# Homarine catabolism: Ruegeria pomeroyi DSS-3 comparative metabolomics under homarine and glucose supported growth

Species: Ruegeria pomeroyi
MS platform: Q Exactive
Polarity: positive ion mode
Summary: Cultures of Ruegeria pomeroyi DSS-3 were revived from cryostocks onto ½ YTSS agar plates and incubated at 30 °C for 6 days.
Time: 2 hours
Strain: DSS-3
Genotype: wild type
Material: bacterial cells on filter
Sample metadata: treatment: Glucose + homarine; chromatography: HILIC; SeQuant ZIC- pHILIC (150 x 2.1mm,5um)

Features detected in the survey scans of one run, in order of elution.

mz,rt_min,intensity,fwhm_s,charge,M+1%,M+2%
93.1378,8.13,1.4e5,16,-,-,-
189.1235,8.14,1.7e4,43,-,-,-
147.9838,8.19,1.6e4,41,-,-,-
140.8714,8.21,3.0e4,26,-,-,-
423.1828,8.21,1.8e4,29,-,-,-
274.9319,8.22,1.7e4,32,-,-,-
165.9240,8.25,3.1e4,48,-,-,-
277.0952,8.25,1.7e4,31,-,-,-
315.3008,8.27,2.7e4,72,-,-,-
104.0374,8.27,2.5e4,51,-,-,-
123.1000,8.29,1.6e5,8,-,-,-
337.9831,8.29,4.5e4,26,-,-,-
105.0694,8.29,2.4e4,13,-,-,-
439.8916,8.29,2.2e4,19,-,-,-
261.1215,8.30,8.9e4,25,-,-,-
136.9710,8.30,3.5e4,54,-,-,-
120.0658,8.30,3.0e4,32,-,-,-
275.1603,8.30,2.7e4,18,-,-,-
147.0805,8.30,2.5e4,38,-,-,-
83.0862,8.30,2.5e4,34,-,-,-
167.1068,8.30,1.7e4,49,-,-,-
102.0555,8.32,8.3e4,19,-,-,-
106.0530,8.32,3.1e4,25,-,-,-
115.1233,8.32,1.9e4,67,-,-,-
173.1286,8.32,1.5e4,43,-,-,-
266.1001,8.33,2.5e4,27,-,-,-
445.1650,8.33,2.2e4,22,-,-,-
278.9033,8.33,2.1e4,14,-,-,-
107.0707,8.33,1.9e4,52,-,-,-
174.1239,8.33,1.6e4,21,-,-,-
115.0870,8.35,1.9e5,7,-,-,-
75.0560,8.35,1.9e5,14,-,-,-
111.0921,8.35,1.8e5,4,-,-,-
125.0825,8.35,1.7e5,4,-,-,-
113.0713,8.35,1.7e5,4,-,-,-
103.0871,8.35,1.6e5,4,-,-,-
128.0821,8.35,1.6e5,5,-,-,-
99.0558,8.35,1.5e5,4,-,-,-
126.1028,8.35,1.5e5,4,-,-,-
84.0563,8.35,1.5e5,4,-,-,-
